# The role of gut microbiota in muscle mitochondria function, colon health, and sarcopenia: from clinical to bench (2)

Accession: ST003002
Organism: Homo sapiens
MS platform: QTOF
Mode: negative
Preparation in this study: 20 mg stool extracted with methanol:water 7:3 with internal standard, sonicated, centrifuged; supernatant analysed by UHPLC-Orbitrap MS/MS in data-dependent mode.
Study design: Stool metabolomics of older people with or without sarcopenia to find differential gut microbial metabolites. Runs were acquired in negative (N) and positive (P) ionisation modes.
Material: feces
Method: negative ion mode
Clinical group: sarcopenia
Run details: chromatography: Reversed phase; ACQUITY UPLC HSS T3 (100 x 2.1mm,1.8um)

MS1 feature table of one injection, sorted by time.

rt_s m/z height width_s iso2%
429 514.290 3.1e2 10 -
429 623.306 5.2e2 9 -
429 380.146 4.8e2 8 -
429 257.167 4.4e2 5 -
429 752.157 4.2e2 4 -
429 595.343 3.4e2 3 -
430 115.921 7.8e2 7 -
430 545.311 7.4e2 6 -
430 590.233 5.8e2 4 -
430 674.279 5.0e2 5 -
430 410.231 5.0e2 3 -
430 382.161 4.9e2 5 -
430 414.150 3.8e2 3 -
430 557.349 3.4e2 3 -
430 221.155 2.6e2 3 -
430 689.283 1.7e3 4 -
430 625.278 1.1e3 6 -
430 676.293 9.4e2 6 -
430 687.276 8.3e2 4 -
430 669.276 5.0e2 4 -
430 685.271 5.0e2 5 -
430 639.301 4.9e2 8 -
430 287.140 4.9e2 9 -
430 170.028 4.1e2 3 -
430 718.290 2.7e2 3 -
431 613.299 1.5e3 6 -
431 293.175 1.4e3 4 -
431 356.171 9.9e2 4 -
431 621.291 7.0e2 5 -
431 705.308 5.0e2 4 -
431 754.155 4.5e2 4 -
431 1085.542 3.1e2 3 -
431 466.234 2.8e2 2 -
432 812.440 1.4e3 3 -
432 161.914 4.3e2 9 -
432 690.240 3.9e2 5 -
432 399.220 1.2e3 7 -
432 785.421 7.8e2 3 -
432 787.420 2.9e2 2 -
433 153.868 1.5e3 16 -
433 533.358 8.4e2 3 -
433 223.134 4.7e2 2 -
433 1019.537 2.9e2 3 -
433 427.258 1.4e3 3 -
433 429.257 5.7e2 2 -
433 554.107 4.6e2 4 -
433 512.195 2.9e2 3 -
434 550.109 1.6e3 4 86
434 571.224 5.9e2 2 -
434 571.177 5.9e2 5 -
434 143.867 4.9e2 33 -
434 257.174 3.5e2 2 -
434 514.337 3.1e2 2 -
434 155.865 1.0e3 15 -
434 485.257 6.4e2 4 -
434 447.227 5.7e2 3 -
434 470.275 4.6e2 3 -
435 178.834 4.4e2 44 -
435 176.837 4.2e2 19 -
435 550.233 3.5e2 2 -
435 407.279 9.8e2 3 -
435 164.836 9.6e2 42 -
435 443.255 4.4e2 2 -
435 537.227 3.8e2 2 -
435 573.178 3.6e2 2 -
435 527.267 2.7e2 3 -
436 157.123 1.6e3 26 -
436 467.277 2.9e2 8 -
437 482.285 1.4e3 3 -
437 455.265 5.2e2 2 -
437 201.834 4.4e2 9 -
437 555.334 3.8e2 5 -
437 512.294 1.3e3 3 -
437 485.276 4.7e2 2 -
437 199.902 3.6e2 4 -
437 381.171 3.4e2 5 -
438 311.222 5.9e2 2 -
438 201.025 5.0e2 11 -
439 449.290 6.5e2 3 -
439 281.248 4.9e2 34 -
439 194.928 4.6e2 12 -
439 452.264 4.4e2 2 -
439 307.129 3.8e2 7 -
439 241.181 3.6e2 10 -
439 495.330 3.1e2 11 -
439 192.958 5.7e2 28 -
439 172.884 4.8e2 11 -
439 193.816 3.9e2 3 -
439 101.002 2.9e2 7 -
440 259.816 6.7e2 11 -
440 195.933 5.3e2 17 -
440 955.968 4.3e2 153 -
440 450.322 8.2e2 3 -
440 426.276 5.1e2 2 -
440 453.294 4.7e2 2 -
440 467.138 3.2e2 2 -
441 213.149 1.4e3 31 -
441 198.907 4.4e2 13 -
441 269.248 3.2e2 5 -
441 211.000 2.9e2 7 -
441 221.842 1.3e3 11 -
441 509.193 3.3e2 3 -
442 487.306 8.3e2 4 -
442 449.199 7.7e2 7 -
442 321.206 7.6e2 3 -
442 173.013 3.2e2 7 -
442 551.190 2.8e2 2 -
442 387.253 6.7e2 3 -
442 549.194 5.9e2 2 -
442 447.311 4.9e2 6 -
442 145.864 4.9e2 10 -
443 454.203 9.5e2 3 -
443 313.238 5.3e2 2 -
443 569.312 3.5e2 6 -
443 541.318 3.5e2 3 -
443 652.229 3.6e2 2 -
444 455.265 1.3e3 2 31
444 533.282 6.1e2 2 -
445 698.102 8.6e2 3 67
445 671.204 6.6e2 2 -
445 734.078 4.5e2 2 -
445 618.223 1.2e3 4 -
445 709.139 9.0e2 3 44
445 413.166 7.8e2 3 -
445 658.214 5.6e2 2 -
445 528.316 4.5e2 6 -
445 636.234 4.4e2 3 -
445 278.134 4.4e2 2 -
445 736.077 4.3e2 3 -
445 467.275 3.1e2 7 -
446 937.567 5.4e2 5 -
446 591.190 3.9e2 19 -
446 470.228 2.6e2 3 -
446 554.345 1.1e3 4 -
446 1026.594 8.2e2 3 -
446 575.190 4.2e2 2 -
446 511.324 4.0e2 6 -
446 377.199 4.0e2 5 -
446 617.342 3.3e2 2 -
446 501.299 3.0e2 3 -
447 395.188 1.4e3 3 -
447 399.183 6.2e2 3 -
447 487.272 4.5e2 4 -
447 110.984 4.2e2 58 -
447 511.232 4.1e2 3 -
447 424.245 3.4e2 2 -
447 491.209 1.5e3 3 -
447 476.261 1.3e3 4 -
447 555.222 4.2e2 9 -
447 652.227 3.9e2 2 -
447 490.352 3.9e2 4 -
448 455.233 7.2e2 4 -
448 1061.481 7.0e2 2 -
448 449.242 6.5e2 4 -
448 178.834 3.0e2 6 -
448 525.250 5.2e2 4 -
449 462.321 4.5e2 2 -
449 145.865 5.1e2 33 -
449 499.916 4.2e2 3 -
449 527.145 3.4e2 2 -
449 531.198 2.8e2 4 -
450 451.215 1.3e3 10 -
450 529.198 5.2e2 26 -
450 192.957 3.0e2 2 -
450 469.308 2.7e2 2 -
450 117.020 2.7e2 5 -
450 449.289 9.6e2 3 -
450 537.323 5.2e2 9 -
450 449.199 4.2e2 4 -
450 781.559 3.4e2 3 -
450 578.199 3.0e2 8 -
451 425.246 4.6e2 2 -
452 603.388 8.5e2 4 -
452 663.409 4.6e2 3 -
452 995.679 1.5e3 3 -
452 516.148 9.7e2 4 -
452 981.438 9.3e2 8 28
452 539.244 5.4e2 9 -
452 495.224 4.5e2 12 -
452 768.861 3.3e2 10 -
453 401.200 5.4e2 3 -
453 575.191 4.4e2 4 -
453 901.478 3.8e2 3 -
453 556.120 9.5e2 5 -
453 518.145 6.1e2 4 -
453 960.514 4.5e2 5 -
454 555.126 7.5e2 4 -
454 509.258 2.6e2 4 -
454 494.226 1.3e3 16 -
454 410.220 7.4e2 3 -
454 848.542 5.2e2 4 -
455 374.244 7.4e2 3 -
455 436.335 7.3e2 3 -
455 499.327 6.4e2 2 -
455 437.341 4.4e2 2 -
455 425.200 2.9e2 3 -
455 195.139 4.3e2 2 -
456 569.208 6.8e2 10 -
456 59.015 3.8e2 5 -
456 239.128 1.1e3 3 -
